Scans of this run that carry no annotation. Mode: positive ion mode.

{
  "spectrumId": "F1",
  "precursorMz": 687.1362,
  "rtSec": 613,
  "data": [[99.081, 0.01], [247.827, 0.01], [267.176, 0.01], [305.872, 0.01], [563.377, 0.01], [667.456, 0.01], [679.456, 0.01], [679.808, 0.01], [684.471, 0.01], [684.797, 0.01], [685.147, 0.01], [685.437, 0.02], [685.483, 0.01], [687.137, 1.00]]
}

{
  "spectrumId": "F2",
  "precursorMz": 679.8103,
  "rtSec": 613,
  "data": [[81.031, 0.14], [175.133, 0.13], [247.828, 0.24], [337.102, 0.15], [365.135, 0.32], [409.267, 0.11], [438.290, 0.16], [467.303, 0.15], [505.332, 0.11], [525.348, 0.11], [676.786, 0.77], [677.120, 1.00], [677.451, 0.64], [677.790, 0.24]]
}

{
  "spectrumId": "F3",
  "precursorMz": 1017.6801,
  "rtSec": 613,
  "data": [[87.045, 0.03], [99.078, 0.03], [158.966, 0.04], [226.949, 0.06], [362.923, 0.03], [563.370, 0.03], [621.428, 0.04], [737.497, 0.04], [795.543, 0.03], [994.688, 0.05], [995.158, 0.04], [1015.697, 0.04], [1015.736, 0.04], [1017.684, 1.00]]
}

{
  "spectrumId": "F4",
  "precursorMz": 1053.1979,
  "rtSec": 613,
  "data": [[90.977, 0.07], [158.965, 0.13], [226.951, 0.26], [430.917, 0.06], [1017.682, 0.23], [1018.187, 0.21], [1018.574, 0.07], [1018.703, 1.00], [1019.093, 0.08], [1019.208, 0.98], [1019.708, 0.60], [1020.214, 0.22], [1021.195, 0.07], [1053.202, 0.09]]
}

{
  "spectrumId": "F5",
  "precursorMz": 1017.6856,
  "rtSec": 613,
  "data": [[158.961, 0.03], [226.954, 0.06], [362.923, 0.03], [679.464, 0.03], [737.504, 0.03], [738.513, 0.02], [795.542, 0.03], [994.681, 0.05], [995.181, 0.04], [995.672, 0.03], [1015.204, 0.04], [1015.728, 0.07], [1016.093, 0.03], [1017.685, 1.00]]
}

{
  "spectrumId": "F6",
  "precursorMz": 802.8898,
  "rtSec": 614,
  "data": [[136.110, 0.05], [158.964, 0.15], [226.949, 0.35], [362.929, 0.11], [430.912, 0.10], [498.903, 0.12], [633.427, 0.06], [686.795, 0.08], [687.135, 0.09], [771.860, 0.05], [800.030, 0.04], [800.193, 0.05], [800.899, 0.05], [802.883, 1.00]]
}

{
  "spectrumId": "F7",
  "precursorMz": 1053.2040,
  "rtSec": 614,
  "data": [[226.950, 0.22], [362.929, 0.08], [447.902, 0.05], [1017.691, 0.18], [1018.182, 0.23], [1018.708, 0.72], [1019.034, 0.04], [1019.206, 1.00], [1019.707, 0.53], [1020.202, 0.17], [1020.684, 0.04], [1020.729, 0.07], [1021.188, 0.04], [1053.199, 0.08]]
}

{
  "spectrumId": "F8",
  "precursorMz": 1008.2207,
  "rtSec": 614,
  "data": [[99.083, 0.15], [117.093, 0.15], [158.962, 0.21], [226.951, 0.86], [362.920, 0.28], [430.911, 0.16], [505.335, 0.16], [702.849, 0.15], [737.499, 0.23], [1003.698, 0.50], [1004.186, 1.00], [1004.684, 0.59], [1005.192, 0.41], [1005.693, 0.16]]
}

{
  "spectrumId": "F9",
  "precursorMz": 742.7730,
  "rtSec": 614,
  "data": [[90.979, 0.08], [158.963, 0.08], [200.951, 0.08], [226.950, 0.21], [265.973, 0.07], [659.342, 0.07], [686.125, 0.10], [686.731, 0.09], [686.803, 0.67], [687.136, 1.00], [687.467, 0.44], [687.808, 0.26], [739.487, 0.14], [740.141, 0.14]]
}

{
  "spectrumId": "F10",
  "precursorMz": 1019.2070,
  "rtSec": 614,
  "data": [[226.950, 0.01], [621.418, 0.01], [679.456, 0.01], [795.555, 0.01], [994.678, 0.01], [995.187, 0.01], [1015.697, 0.01], [1016.221, 0.03], [1016.727, 0.02], [1017.224, 0.02], [1017.453, 0.01], [1017.682, 0.18], [1019.208, 1.00]]
}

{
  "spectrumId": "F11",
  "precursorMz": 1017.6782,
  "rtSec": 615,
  "data": [[87.043, 0.03], [99.080, 0.04], [216.926, 0.03], [226.948, 0.06], [795.545, 0.05], [853.577, 0.04], [911.640, 0.04], [989.684, 0.05], [994.682, 0.04], [995.180, 0.08], [995.692, 0.06], [1015.160, 0.03], [1015.700, 0.05], [1017.686, 1.00]]
}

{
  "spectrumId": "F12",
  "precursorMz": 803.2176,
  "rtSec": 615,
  "data": [[136.110, 0.17], [158.963, 0.15], [226.949, 0.47], [362.919, 0.11], [430.914, 0.19], [498.894, 0.08], [566.877, 0.05], [686.803, 0.11], [687.134, 0.09], [687.475, 0.05], [783.868, 0.06], [801.046, 0.06], [801.562, 0.14], [803.217, 1.00]]
}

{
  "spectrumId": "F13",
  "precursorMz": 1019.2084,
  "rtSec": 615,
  "data": [[226.948, 0.01], [505.346, 0.01], [621.413, 0.01], [679.471, 0.01], [737.499, 0.01], [994.696, 0.01], [995.167, 0.01], [1015.205, 0.01], [1016.230, 0.01], [1016.721, 0.02], [1017.232, 0.02], [1017.594, 0.01], [1017.684, 0.14], [1019.208, 1.00]]
}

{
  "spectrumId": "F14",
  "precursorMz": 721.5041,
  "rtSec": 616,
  "data": [[158.963, 0.02], [226.953, 0.03], [420.878, 0.01], [439.102, 0.01], [439.204, 0.02], [495.274, 0.02], [551.320, 0.02], [607.385, 0.01], [663.450, 0.06], [664.462, 0.03], [685.434, 1.00], [686.381, 0.01], [686.435, 0.10], [721.501, 0.13]]
}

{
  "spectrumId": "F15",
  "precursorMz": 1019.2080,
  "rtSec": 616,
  "data": [[226.952, 0.01], [355.280, 0.01], [389.254, 0.01], [447.296, 0.01], [679.460, 0.01], [685.429, 0.01], [994.676, 0.01], [995.168, 0.01], [1016.233, 0.01], [1016.722, 0.02], [1017.232, 0.01], [1017.416, 0.01], [1017.682, 0.09], [1019.208, 1.00]]
}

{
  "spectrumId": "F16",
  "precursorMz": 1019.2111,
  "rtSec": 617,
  "data": [[226.953, 0.01], [355.279, 0.01], [679.461, 0.01], [853.576, 0.01], [1015.209, 0.01], [1016.226, 0.02], [1016.733, 0.03], [1017.237, 0.02], [1017.557, 0.01], [1017.687, 0.09], [1019.210, 1.00]]
}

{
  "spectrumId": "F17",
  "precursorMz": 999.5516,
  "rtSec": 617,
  "data": [[226.950, 0.03], [337.104, 1.00], [338.107, 0.20], [339.110, 0.02], [341.226, 0.01], [685.436, 0.18], [686.438, 0.08], [687.449, 0.01], [999.557, 0.02]]
}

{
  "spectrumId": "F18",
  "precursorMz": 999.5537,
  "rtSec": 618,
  "data": [[226.951, 0.04], [337.104, 1.00], [338.106, 0.16], [339.111, 0.04], [685.435, 0.17], [686.438, 0.09], [687.447, 0.03], [999.550, 0.01]]
}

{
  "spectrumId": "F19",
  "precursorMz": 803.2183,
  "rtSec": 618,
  "data": [[136.111, 0.11], [158.965, 0.10], [226.950, 0.25], [362.929, 0.04], [430.910, 0.08], [498.906, 0.06], [566.887, 0.04], [686.805, 0.06], [687.142, 0.08], [687.465, 0.03], [687.807, 0.06], [801.500, 0.03], [801.554, 0.06], [803.223, 1.00]]
}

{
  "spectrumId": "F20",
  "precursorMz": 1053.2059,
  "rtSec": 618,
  "data": [[158.965, 0.04], [226.953, 0.13], [362.923, 0.04], [1017.694, 0.14], [1018.201, 0.12], [1018.708, 0.98], [1019.117, 0.05], [1019.212, 1.00], [1019.708, 0.54], [1020.218, 0.26], [1020.721, 0.11], [1021.232, 0.06], [1021.706, 0.06], [1053.202, 0.08]]
}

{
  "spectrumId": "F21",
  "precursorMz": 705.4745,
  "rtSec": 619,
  "data": [[158.965, 0.05], [226.951, 0.18], [362.924, 0.03], [365.137, 0.04], [366.139, 0.02], [430.914, 0.15], [498.903, 0.03], [686.453, 0.04], [686.803, 0.93], [687.138, 1.00], [687.471, 0.54], [687.808, 0.15], [688.135, 0.05], [705.480, 0.19]]
}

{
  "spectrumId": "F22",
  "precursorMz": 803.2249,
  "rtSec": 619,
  "data": [[136.112, 0.07], [140.147, 0.06], [158.964, 0.07], [226.951, 0.25], [362.925, 0.10], [365.142, 0.04], [430.911, 0.09], [498.902, 0.11], [687.139, 0.04], [687.475, 0.11], [799.563, 0.03], [801.234, 0.07], [801.580, 0.06], [803.224, 1.00]]
}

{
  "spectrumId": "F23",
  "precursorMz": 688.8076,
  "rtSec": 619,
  "data": [[685.436, 0.08], [686.120, 0.01], [686.443, 0.06], [686.803, 0.86], [687.138, 1.00]]
}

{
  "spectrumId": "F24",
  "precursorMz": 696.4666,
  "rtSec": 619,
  "data": [[117.091, 0.12], [158.963, 0.18], [216.920, 0.10], [226.950, 0.27], [267.180, 0.06], [305.201, 0.06], [362.929, 0.07], [420.891, 0.06], [422.884, 0.06], [681.452, 0.08], [692.796, 0.15], [693.127, 0.09], [693.471, 0.08], [696.471, 1.00]]
}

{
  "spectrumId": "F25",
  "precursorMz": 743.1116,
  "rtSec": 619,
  "data": [[200.952, 0.06], [226.950, 0.10], [265.966, 0.05], [362.924, 0.07], [430.909, 0.05], [686.801, 0.70], [687.078, 0.08], [687.139, 1.00], [687.470, 0.56], [687.805, 0.29], [688.144, 0.11], [688.448, 0.05], [739.841, 0.06], [741.165, 0.05]]
}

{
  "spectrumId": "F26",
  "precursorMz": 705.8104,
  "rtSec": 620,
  "data": [[158.964, 0.03], [226.951, 0.16], [362.924, 0.05], [365.135, 0.04], [430.912, 0.12], [498.897, 0.03], [566.893, 0.02], [686.802, 0.87], [687.136, 1.00], [687.471, 0.56], [687.806, 0.17], [688.142, 0.07], [688.462, 0.02], [705.809, 0.33]]
}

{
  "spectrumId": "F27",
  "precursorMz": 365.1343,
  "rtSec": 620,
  "data": [[90.976, 0.16], [91.006, 0.01], [92.982, 0.01], [158.964, 0.22], [226.950, 0.18], [227.954, 0.01], [228.955, 0.01], [229.011, 0.01], [243.103, 0.01], [298.956, 0.01], [324.967, 0.01], [363.207, 0.01], [363.245, 0.02], [365.135, 1.00]]
}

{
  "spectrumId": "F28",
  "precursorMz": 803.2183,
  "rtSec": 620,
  "data": [[136.114, 0.05], [158.961, 0.09], [226.952, 0.33], [362.924, 0.04], [430.911, 0.08], [498.911, 0.06], [566.875, 0.03], [634.882, 0.03], [686.801, 0.03], [687.133, 0.09], [800.545, 0.04], [801.234, 0.05], [801.553, 0.03], [803.224, 1.00]]
}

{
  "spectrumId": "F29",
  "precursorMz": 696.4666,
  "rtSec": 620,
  "data": [[158.965, 0.12], [216.926, 0.07], [218.919, 0.10], [226.950, 0.23], [362.927, 0.05], [379.235, 0.05], [420.896, 0.05], [676.774, 0.05], [677.458, 0.05], [692.800, 0.14], [693.126, 0.08], [693.461, 0.15], [694.810, 0.12], [696.466, 1.00]]
}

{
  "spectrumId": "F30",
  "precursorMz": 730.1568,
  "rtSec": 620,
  "data": [[226.951, 0.18], [685.436, 1.00], [686.438, 1.00], [686.798, 0.27], [687.137, 0.29], [687.449, 0.42], [688.430, 0.06], [705.811, 0.10], [706.148, 0.08], [706.814, 0.06], [727.473, 0.18], [727.972, 0.15], [728.471, 0.08], [730.158, 0.18]]
}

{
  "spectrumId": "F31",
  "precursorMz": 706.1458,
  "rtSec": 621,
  "data": [[158.964, 0.07], [226.951, 0.15], [362.922, 0.06], [365.136, 0.04], [430.913, 0.09], [498.898, 0.03], [686.459, 0.02], [686.802, 0.96], [687.137, 1.00], [687.471, 0.59], [687.809, 0.21], [688.137, 0.06], [704.470, 0.02], [706.148, 0.47]]
}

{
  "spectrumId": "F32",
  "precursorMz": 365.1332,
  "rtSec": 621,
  "data": [[90.976, 0.18], [158.900, 0.01], [158.963, 0.16], [159.970, 0.01], [162.995, 0.02], [177.190, 0.01], [184.891, 0.01], [191.107, 0.01], [226.949, 0.19], [227.955, 0.02], [243.102, 0.03], [322.983, 0.01], [363.241, 0.04], [365.135, 1.00]]
}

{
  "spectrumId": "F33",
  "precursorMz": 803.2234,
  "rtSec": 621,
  "data": [[136.108, 0.04], [158.965, 0.09], [226.950, 0.40], [362.929, 0.06], [430.919, 0.06], [498.897, 0.09], [554.377, 0.03], [566.885, 0.04], [686.799, 0.10], [687.137, 0.05], [759.507, 0.03], [800.522, 0.03], [801.528, 0.05], [803.223, 1.00]]
}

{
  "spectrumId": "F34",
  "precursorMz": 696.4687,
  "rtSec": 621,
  "data": [[158.965, 0.04], [216.919, 0.04], [226.950, 0.21], [272.175, 0.04], [287.189, 0.04], [313.199, 0.03], [362.920, 0.04], [429.281, 0.04], [679.443, 0.05], [681.465, 0.07], [692.797, 0.06], [693.484, 0.04], [694.483, 0.06], [696.468, 1.00]]
}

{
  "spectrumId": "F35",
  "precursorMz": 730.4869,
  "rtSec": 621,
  "data": [[226.950, 0.23], [685.434, 0.30], [686.437, 1.00], [686.803, 0.36], [687.141, 0.30], [687.468, 0.43], [687.810, 0.18], [705.467, 0.19], [705.807, 0.17], [706.155, 0.29], [706.480, 0.25], [727.469, 0.18], [727.978, 0.36], [730.492, 0.35]]
}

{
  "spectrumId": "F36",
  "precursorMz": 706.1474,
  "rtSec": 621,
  "data": [[226.951, 0.10], [294.940, 0.03], [362.926, 0.06], [365.133, 0.06], [430.911, 0.09], [498.902, 0.04], [686.461, 0.03], [686.803, 1.00], [687.136, 0.92], [687.471, 0.56], [687.808, 0.24], [688.139, 0.09], [704.477, 0.03], [706.147, 0.66]]
}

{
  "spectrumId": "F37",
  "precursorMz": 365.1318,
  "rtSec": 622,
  "data": [[90.977, 0.20], [129.982, 0.01], [158.963, 0.18], [161.022, 0.02], [161.973, 0.01], [226.870, 0.01], [226.951, 0.24], [227.954, 0.01], [247.193, 0.01], [298.127, 0.01], [344.039, 0.01], [363.154, 0.03], [363.242, 0.03], [365.135, 1.00]]
}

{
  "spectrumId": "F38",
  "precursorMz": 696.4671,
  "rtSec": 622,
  "data": [[81.034, 0.05], [158.962, 0.03], [216.919, 0.04], [226.953, 0.06], [233.173, 0.03], [305.929, 0.03], [362.921, 0.05], [371.245, 0.03], [447.280, 0.03], [681.105, 0.03], [683.606, 0.03], [693.135, 0.03], [694.476, 0.07], [696.472, 1.00]]
}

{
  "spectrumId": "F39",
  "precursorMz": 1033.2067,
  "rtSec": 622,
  "data": [[101.096, 0.07], [226.951, 0.48], [294.939, 0.11], [337.111, 0.16], [365.137, 0.19], [366.138, 0.14], [367.143, 0.09], [430.911, 0.12], [723.019, 0.07], [1003.673, 0.07], [1009.706, 0.08], [1010.211, 0.09], [1031.401, 0.08], [1033.206, 1.00]]
}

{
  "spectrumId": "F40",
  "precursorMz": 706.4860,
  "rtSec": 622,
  "data": [[158.961, 0.03], [226.951, 0.11], [362.925, 0.04], [365.134, 0.07], [430.916, 0.10], [498.903, 0.04], [686.466, 0.03], [686.806, 1.00], [687.139, 0.98], [687.474, 0.45], [687.807, 0.22], [688.141, 0.07], [704.468, 0.04], [706.484, 0.90]]
}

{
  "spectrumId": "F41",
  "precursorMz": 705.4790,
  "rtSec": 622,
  "data": [[158.963, 0.12], [226.952, 0.39], [362.924, 0.07], [365.138, 0.04], [430.915, 0.18], [498.895, 0.04], [686.120, 0.05], [686.803, 1.00], [687.141, 0.99], [687.475, 0.48], [687.809, 0.12], [688.142, 0.06], [703.825, 0.04], [705.475, 0.90]]
}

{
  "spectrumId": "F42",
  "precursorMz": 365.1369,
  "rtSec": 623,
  "data": [[90.976, 0.22], [158.931, 0.01], [158.963, 0.15], [165.071, 0.01], [176.962, 0.01], [180.059, 0.01], [181.072, 0.01], [184.894, 0.01], [225.107, 0.01], [226.952, 0.22], [243.100, 0.03], [344.944, 0.01], [363.257, 0.02], [365.136, 1.00]]
}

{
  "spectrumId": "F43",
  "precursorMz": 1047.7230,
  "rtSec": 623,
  "data": [[159.965, 0.06], [226.952, 0.17], [430.916, 0.13], [566.880, 0.04], [1017.673, 0.07], [1018.222, 0.05], [1018.704, 0.44], [1019.217, 0.59], [1019.715, 0.23], [1020.208, 0.10], [1020.711, 0.05], [1023.701, 0.05], [1045.345, 0.04], [1047.726, 1.00]]
}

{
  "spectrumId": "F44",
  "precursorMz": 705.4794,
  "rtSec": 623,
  "data": [[158.964, 0.07], [226.950, 0.22], [294.939, 0.03], [362.927, 0.10], [365.135, 0.04], [430.913, 0.20], [498.902, 0.05], [566.896, 0.04], [681.475, 0.02], [686.804, 0.55], [687.139, 0.62], [687.475, 0.32], [687.815, 0.11], [705.477, 1.00]]
}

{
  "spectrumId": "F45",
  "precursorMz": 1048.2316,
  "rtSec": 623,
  "data": [[99.082, 0.07], [226.952, 0.21], [362.925, 0.15], [387.234, 0.06], [1017.692, 0.07], [1018.707, 0.56], [1019.211, 0.63], [1019.717, 0.30], [1020.203, 0.09], [1024.203, 0.06], [1045.255, 0.08], [1045.756, 0.09], [1046.714, 0.97], [1048.233, 1.00]]
}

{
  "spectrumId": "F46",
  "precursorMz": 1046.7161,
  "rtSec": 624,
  "data": [[158.961, 0.07], [200.951, 0.07], [226.954, 0.46], [294.937, 0.04], [362.926, 0.21], [430.914, 0.19], [770.857, 0.06], [906.807, 0.05], [1011.201, 0.05], [1018.713, 0.18], [1019.211, 0.20], [1019.704, 0.09], [1044.243, 0.07], [1046.711, 1.00]]
}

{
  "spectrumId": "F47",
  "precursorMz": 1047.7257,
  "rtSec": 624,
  "data": [[226.950, 0.21], [362.923, 0.07], [430.917, 0.08], [447.293, 0.04], [1017.679, 0.04], [1018.704, 0.16], [1019.213, 0.20], [1019.700, 0.10], [1020.234, 0.06], [1024.182, 0.04], [1044.230, 0.05], [1044.740, 0.04], [1045.243, 0.05], [1047.719, 1.00]]
}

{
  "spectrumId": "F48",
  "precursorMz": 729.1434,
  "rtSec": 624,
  "data": [[158.966, 0.05], [226.951, 0.11], [685.436, 1.00], [686.441, 0.49], [686.802, 0.15], [687.144, 0.09], [687.443, 0.15], [705.476, 0.25], [705.807, 0.28], [706.148, 0.38], [706.483, 0.50], [706.822, 0.16], [707.156, 0.09], [727.468, 0.16]]
}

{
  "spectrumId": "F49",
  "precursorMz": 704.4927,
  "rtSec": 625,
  "data": [[90.976, 0.07], [158.964, 0.18], [226.952, 1.00], [294.943, 0.15], [362.921, 0.27], [365.133, 0.17], [387.231, 0.07], [430.913, 0.68], [498.902, 0.18], [686.807, 0.62], [687.138, 0.71], [687.478, 0.31], [701.646, 0.07], [704.491, 0.15]]
}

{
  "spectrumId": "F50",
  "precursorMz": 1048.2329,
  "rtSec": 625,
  "data": [[158.966, 0.03], [226.954, 0.09], [1018.714, 0.18], [1019.211, 0.15], [1019.726, 0.08], [1020.207, 0.06], [1023.686, 0.03], [1044.799, 0.03], [1045.251, 0.03], [1045.782, 0.03], [1046.239, 0.03], [1046.344, 0.03], [1046.711, 0.79], [1048.231, 1.00]]
}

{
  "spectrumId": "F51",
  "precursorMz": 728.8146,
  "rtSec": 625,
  "data": [[226.953, 0.18], [685.436, 1.00], [686.437, 0.43], [686.801, 0.10], [687.134, 0.10], [687.443, 0.17], [687.812, 0.12], [705.474, 0.40], [705.811, 0.28], [706.149, 0.71], [706.487, 0.75], [706.826, 0.39], [707.148, 0.17], [725.494, 0.09]]
}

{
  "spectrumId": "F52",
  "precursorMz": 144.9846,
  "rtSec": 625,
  "data": [[103.957, 0.01], [121.966, 1.00], [122.970, 0.01], [123.968, 0.01], [131.961, 0.11], [144.982, 0.39]]
}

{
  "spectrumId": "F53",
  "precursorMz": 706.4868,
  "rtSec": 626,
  "data": [[158.964, 0.02], [226.951, 0.04], [362.926, 0.01], [365.141, 0.02], [430.916, 0.02], [621.425, 0.01], [686.807, 0.13], [687.144, 0.07], [687.476, 0.08], [687.811, 0.02], [688.147, 0.01], [704.508, 0.01], [704.850, 0.01], [706.487, 1.00]]
}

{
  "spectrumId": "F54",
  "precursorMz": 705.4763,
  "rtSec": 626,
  "data": [[158.964, 0.06], [226.952, 0.22], [325.218, 0.03], [362.926, 0.07], [365.138, 0.03], [430.916, 0.14], [447.297, 0.03], [498.905, 0.04], [686.807, 0.16], [687.140, 0.22], [687.473, 0.14], [687.818, 0.03], [703.808, 0.04], [705.476, 1.00]]
}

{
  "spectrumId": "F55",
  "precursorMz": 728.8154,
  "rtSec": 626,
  "data": [[226.952, 0.09], [685.437, 0.77], [686.440, 0.44], [687.143, 0.06], [687.448, 0.10], [705.477, 0.29], [705.818, 0.31], [706.150, 1.00], [706.484, 0.76], [706.825, 0.45], [707.150, 0.24], [707.496, 0.12], [725.494, 0.07], [726.161, 0.06]]
}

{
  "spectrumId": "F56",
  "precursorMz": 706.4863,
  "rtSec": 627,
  "data": [[226.952, 0.04], [362.930, 0.01], [365.138, 0.01], [430.912, 0.01], [686.803, 0.04], [687.142, 0.05], [687.474, 0.03], [687.813, 0.01], [704.151, 0.01], [704.487, 0.02], [704.685, 0.01], [704.832, 0.01], [704.963, 0.01], [706.487, 1.00]]
}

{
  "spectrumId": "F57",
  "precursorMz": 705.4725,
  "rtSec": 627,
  "data": [[158.965, 0.10], [226.953, 0.22], [325.221, 0.05], [362.927, 0.04], [365.138, 0.04], [371.238, 0.03], [389.263, 0.03], [430.914, 0.18], [679.465, 0.03], [686.803, 0.16], [687.139, 0.12], [687.479, 0.07], [687.816, 0.03], [705.475, 1.00]]
}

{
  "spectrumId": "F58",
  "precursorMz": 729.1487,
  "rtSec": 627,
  "data": [[158.964, 0.05], [226.951, 0.05], [337.104, 0.05], [685.442, 0.62], [686.445, 0.35], [687.451, 0.05], [705.479, 0.35], [705.808, 0.28], [706.149, 0.95], [706.488, 1.00], [706.824, 0.59], [707.155, 0.35], [707.482, 0.06], [727.472, 0.20]]
}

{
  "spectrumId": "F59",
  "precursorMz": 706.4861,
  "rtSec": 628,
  "data": [[158.964, 0.01], [226.952, 0.02], [362.929, 0.01], [365.136, 0.01], [430.915, 0.01], [686.803, 0.03], [687.146, 0.02], [687.473, 0.01], [687.804, 0.01], [703.820, 0.01], [704.155, 0.01], [704.498, 0.02], [704.843, 0.01], [706.486, 1.00]]
}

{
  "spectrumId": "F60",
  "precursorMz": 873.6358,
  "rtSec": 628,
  "data": [[158.963, 0.03], [226.951, 0.24], [337.101, 0.06], [362.919, 0.03], [430.911, 0.03], [559.442, 0.05], [559.516, 1.00], [560.520, 0.39], [561.525, 0.08], [562.532, 0.03], [566.886, 0.03], [850.070, 0.04], [869.850, 0.03], [871.588, 0.03]]
}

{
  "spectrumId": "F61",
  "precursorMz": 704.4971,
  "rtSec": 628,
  "data": [[158.964, 0.25], [186.126, 0.15], [226.951, 1.00], [362.931, 0.27], [365.130, 0.14], [409.263, 0.16], [430.915, 0.57], [438.284, 0.13], [498.899, 0.17], [505.338, 0.21], [525.353, 0.15], [679.464, 0.17], [686.803, 0.14], [687.136, 0.18]]
}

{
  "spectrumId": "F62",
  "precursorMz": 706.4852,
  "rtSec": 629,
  "data": [[117.091, 0.01], [226.951, 0.02], [267.176, 0.01], [365.135, 0.01], [430.915, 0.01], [467.314, 0.01], [496.335, 0.01], [679.471, 0.01], [686.802, 0.02], [687.140, 0.01], [687.476, 0.01], [704.490, 0.02], [704.835, 0.02], [706.486, 1.00]]
}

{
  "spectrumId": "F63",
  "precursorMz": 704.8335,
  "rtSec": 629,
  "data": [[117.091, 0.14], [158.963, 0.19], [226.953, 1.00], [362.932, 0.23], [389.244, 0.16], [430.913, 0.62], [447.295, 0.12], [505.327, 0.11], [563.373, 0.14], [621.410, 0.19], [679.466, 0.13], [686.800, 0.13], [687.145, 0.19], [704.831, 0.18]]
}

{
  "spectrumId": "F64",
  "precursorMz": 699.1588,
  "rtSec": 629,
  "data": [[117.092, 0.16], [158.964, 0.30], [186.124, 0.12], [215.144, 0.15], [226.951, 0.77], [248.161, 0.12], [430.912, 0.24], [438.792, 0.13], [447.291, 0.16], [559.513, 0.18], [696.137, 1.00], [696.469, 0.96], [696.806, 0.51], [697.134, 0.33]]
}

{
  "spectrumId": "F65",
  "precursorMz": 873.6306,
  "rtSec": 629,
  "data": [[158.962, 0.04], [226.951, 0.23], [294.940, 0.02], [337.103, 0.05], [362.932, 0.07], [430.913, 0.07], [498.900, 0.03], [559.518, 1.00], [560.523, 0.32], [561.525, 0.07], [566.884, 0.08], [870.596, 0.03], [870.788, 0.02], [871.847, 0.02]]
}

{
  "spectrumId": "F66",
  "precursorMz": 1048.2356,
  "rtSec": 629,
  "data": [[87.046, 0.01], [226.952, 0.02], [298.970, 0.01], [563.372, 0.01], [1018.720, 0.01], [1024.227, 0.01], [1044.233, 0.02], [1044.747, 0.01], [1045.264, 0.02], [1045.752, 0.03], [1046.255, 0.02], [1046.555, 0.01], [1046.709, 0.24], [1048.235, 1.00]]
}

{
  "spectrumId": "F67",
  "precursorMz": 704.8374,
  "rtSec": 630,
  "data": [[117.090, 0.11], [158.964, 0.14], [226.952, 1.00], [362.931, 0.20], [365.138, 0.15], [389.260, 0.10], [430.913, 0.44], [447.295, 0.15], [498.905, 0.14], [503.324, 0.10], [505.331, 0.10], [563.377, 0.10], [621.420, 0.17], [704.835, 0.25]]
}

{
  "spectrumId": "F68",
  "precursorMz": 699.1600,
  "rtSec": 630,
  "data": [[81.033, 0.24], [117.093, 0.25], [158.964, 0.42], [226.955, 0.72], [247.830, 0.31], [362.921, 0.23], [438.292, 0.34], [447.292, 0.27], [467.314, 0.25], [496.333, 0.25], [696.135, 0.78], [696.473, 1.00], [696.811, 0.61], [697.146, 0.22]]
}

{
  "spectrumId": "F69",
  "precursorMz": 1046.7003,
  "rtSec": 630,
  "data": [[226.954, 0.26], [294.935, 0.03], [362.924, 0.10], [430.912, 0.11], [770.850, 0.07], [853.590, 0.06], [969.669, 0.04], [1018.706, 0.04], [1019.214, 0.05], [1023.689, 0.05], [1025.704, 0.06], [1043.272, 0.03], [1044.728, 0.06], [1046.713, 1.00]]
}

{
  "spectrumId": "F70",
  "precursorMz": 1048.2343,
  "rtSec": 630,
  "data": [[226.950, 0.03], [362.921, 0.01], [566.893, 0.01], [1018.178, 0.01], [1023.715, 0.01], [1024.194, 0.01], [1044.740, 0.01], [1045.165, 0.01], [1045.257, 0.02], [1045.762, 0.03], [1046.263, 0.02], [1046.598, 0.01], [1046.712, 0.17], [1048.237, 1.00]]
}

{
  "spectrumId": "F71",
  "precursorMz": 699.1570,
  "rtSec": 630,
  "data": [[117.091, 0.30], [158.965, 0.29], [226.953, 0.86], [267.178, 0.21], [325.220, 0.27], [409.266, 0.33], [430.915, 0.37], [438.286, 0.25], [467.311, 0.45], [496.332, 0.37], [696.142, 0.41], [696.471, 1.00], [696.807, 0.65], [697.136, 0.25]]
}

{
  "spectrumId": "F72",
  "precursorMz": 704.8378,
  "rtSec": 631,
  "data": [[158.964, 0.28], [226.950, 1.00], [305.874, 0.20], [362.928, 0.34], [365.138, 0.21], [389.260, 0.22], [430.913, 0.77], [447.294, 0.28], [498.899, 0.20], [505.336, 0.23], [621.423, 0.22], [677.447, 0.22], [679.465, 0.25], [704.835, 0.40]]
}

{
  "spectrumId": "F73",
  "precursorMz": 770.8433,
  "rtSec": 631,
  "data": [[158.964, 0.36], [226.952, 1.00], [227.956, 0.08], [337.104, 0.07], [362.930, 0.26], [430.917, 0.26], [498.899, 0.20], [566.884, 0.14], [603.569, 0.07], [702.880, 0.08], [706.136, 0.14], [706.488, 0.23], [706.822, 0.18], [768.526, 0.08]]
}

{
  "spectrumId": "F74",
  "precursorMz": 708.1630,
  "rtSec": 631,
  "data": [[705.474, 0.05], [705.807, 0.07], [706.153, 0.80], [706.488, 1.00]]
}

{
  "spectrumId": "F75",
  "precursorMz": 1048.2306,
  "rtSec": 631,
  "data": [[226.950, 0.02], [337.097, 0.01], [795.549, 0.01], [1018.693, 0.01], [1023.673, 0.01], [1024.190, 0.01], [1044.215, 0.01], [1044.735, 0.01], [1045.178, 0.01], [1045.249, 0.03], [1045.751, 0.02], [1046.250, 0.01], [1046.704, 0.13], [1048.230, 1.00]]
}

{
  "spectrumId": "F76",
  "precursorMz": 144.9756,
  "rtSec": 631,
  "data": [[103.955, 0.01], [121.966, 1.00], [122.968, 0.01], [123.964, 0.02], [131.960, 0.11]]
}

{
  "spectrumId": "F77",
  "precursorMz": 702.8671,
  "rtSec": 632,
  "data": [[81.031, 0.31], [117.090, 0.36], [226.950, 1.00], [305.871, 0.25], [389.249, 0.28], [409.270, 0.34], [430.916, 0.50], [438.289, 0.37], [447.293, 0.36], [467.310, 0.25], [525.348, 0.31], [561.362, 0.24], [679.458, 0.36], [699.483, 0.28]]
}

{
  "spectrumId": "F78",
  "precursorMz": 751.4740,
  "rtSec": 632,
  "data": [[226.954, 0.25], [679.453, 0.14], [706.148, 0.95], [706.480, 1.00], [706.768, 0.18], [706.817, 0.78], [707.153, 0.39], [707.487, 0.23], [709.394, 0.21], [725.161, 0.18], [748.504, 0.45], [749.163, 0.17], [749.502, 0.62], [749.839, 0.55]]
}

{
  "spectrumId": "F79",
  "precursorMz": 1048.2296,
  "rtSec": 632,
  "data": [[226.951, 0.02], [430.904, 0.01], [795.536, 0.01], [853.598, 0.01], [1044.726, 0.01], [1045.256, 0.02], [1045.753, 0.02], [1046.250, 0.01], [1046.703, 0.08], [1048.230, 1.00]]
}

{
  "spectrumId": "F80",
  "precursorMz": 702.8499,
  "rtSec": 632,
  "data": [[117.091, 0.30], [158.964, 0.29], [226.952, 1.00], [273.185, 0.27], [389.250, 0.37], [430.912, 0.52], [438.288, 0.54], [447.294, 0.32], [467.312, 0.33], [496.331, 0.35], [505.334, 0.28], [524.339, 0.28], [621.420, 0.34], [679.461, 0.27]]
}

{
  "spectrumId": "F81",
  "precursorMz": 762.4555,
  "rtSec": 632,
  "data": [[101.071, 0.91], [226.950, 0.22], [420.877, 0.10], [488.874, 0.11], [556.865, 0.08], [559.517, 0.23], [706.147, 1.00], [706.484, 0.73], [706.818, 0.55], [707.151, 0.25], [727.494, 0.09], [758.525, 0.08], [758.590, 0.08], [759.482, 0.08]]
}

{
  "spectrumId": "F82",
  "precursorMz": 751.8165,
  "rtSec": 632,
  "data": [[158.965, 0.17], [226.949, 0.30], [227.959, 0.16], [706.146, 0.96], [706.483, 1.00], [706.822, 0.92], [707.163, 0.45], [709.380, 0.20], [725.836, 0.16], [748.511, 0.15], [748.833, 0.24], [749.503, 0.79], [749.832, 0.90], [750.177, 0.63]]
}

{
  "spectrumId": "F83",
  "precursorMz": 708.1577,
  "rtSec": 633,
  "data": [[705.470, 0.03], [705.803, 0.03], [706.150, 0.84], [706.485, 1.00]]
}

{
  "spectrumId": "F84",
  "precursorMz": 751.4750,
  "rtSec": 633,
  "data": [[226.952, 0.13], [706.148, 0.62], [706.484, 1.00], [706.820, 0.65], [707.157, 0.25], [707.485, 0.15], [710.382, 0.09], [725.152, 0.11], [748.470, 0.11], [748.695, 0.10], [748.817, 0.12], [749.177, 0.10], [749.509, 0.34], [749.840, 0.71]]
}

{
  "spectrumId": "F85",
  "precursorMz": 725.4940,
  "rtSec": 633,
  "data": [[685.434, 0.21], [686.436, 0.08], [687.452, 0.03], [705.468, 0.03], [705.769, 0.02], [705.810, 0.03], [706.150, 1.00], [706.485, 1.00], [706.817, 0.55], [707.153, 0.21], [707.489, 0.13], [707.825, 0.04], [722.472, 0.03], [725.494, 0.10]]
}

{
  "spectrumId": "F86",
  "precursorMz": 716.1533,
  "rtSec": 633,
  "data": [[158.964, 0.25], [175.034, 0.22], [175.134, 0.12], [226.952, 0.47], [286.187, 0.12], [447.287, 0.13], [510.971, 0.13], [661.464, 0.11], [712.484, 0.19], [712.971, 0.13], [713.442, 0.16], [713.580, 0.11], [714.448, 0.17], [716.148, 1.00]]
}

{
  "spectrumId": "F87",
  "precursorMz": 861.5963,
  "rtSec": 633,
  "data": [[140.839, 0.08], [158.964, 0.11], [212.139, 0.11], [226.951, 0.32], [362.927, 0.12], [503.351, 0.06], [525.343, 0.06], [706.144, 0.14], [706.473, 0.11], [706.820, 0.09], [707.146, 0.08], [737.467, 0.06], [803.559, 0.13], [861.596, 1.00]]
}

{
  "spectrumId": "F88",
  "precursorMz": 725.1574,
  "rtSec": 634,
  "data": [[226.951, 0.03], [685.436, 0.16], [686.443, 0.05], [705.460, 0.02], [705.703, 0.02], [705.811, 0.03], [706.060, 0.04], [706.151, 1.00], [706.485, 1.00], [706.620, 0.03], [706.822, 0.65], [707.155, 0.26], [707.487, 0.08], [725.158, 0.22]]
}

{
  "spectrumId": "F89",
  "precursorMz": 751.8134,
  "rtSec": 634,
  "data": [[158.965, 0.12], [226.953, 0.40], [430.915, 0.18], [706.152, 0.81], [706.489, 1.00], [706.821, 0.69], [707.154, 0.26], [707.487, 0.20], [709.362, 0.20], [725.490, 0.21], [748.502, 0.22], [749.512, 0.27], [749.840, 0.80], [750.167, 0.46]]
}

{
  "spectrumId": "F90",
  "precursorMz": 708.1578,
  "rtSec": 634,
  "data": [[705.470, 0.02], [705.800, 0.02], [706.150, 0.85], [706.486, 1.00]]
}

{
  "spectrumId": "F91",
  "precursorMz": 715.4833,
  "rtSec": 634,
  "data": [[158.963, 0.12], [159.142, 0.08], [226.953, 0.28], [365.133, 0.07], [430.912, 0.12], [515.891, 0.10], [562.354, 0.09], [583.884, 0.07], [711.463, 0.11], [711.814, 0.28], [712.144, 0.13], [712.461, 0.12], [713.197, 0.11], [715.481, 1.00]]
}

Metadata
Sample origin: Homo sapiens
Acquired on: maXis
Study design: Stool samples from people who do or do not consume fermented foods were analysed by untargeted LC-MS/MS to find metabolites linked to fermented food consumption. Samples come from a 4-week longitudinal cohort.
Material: feces
Project: Danone fermentation study
MassIVE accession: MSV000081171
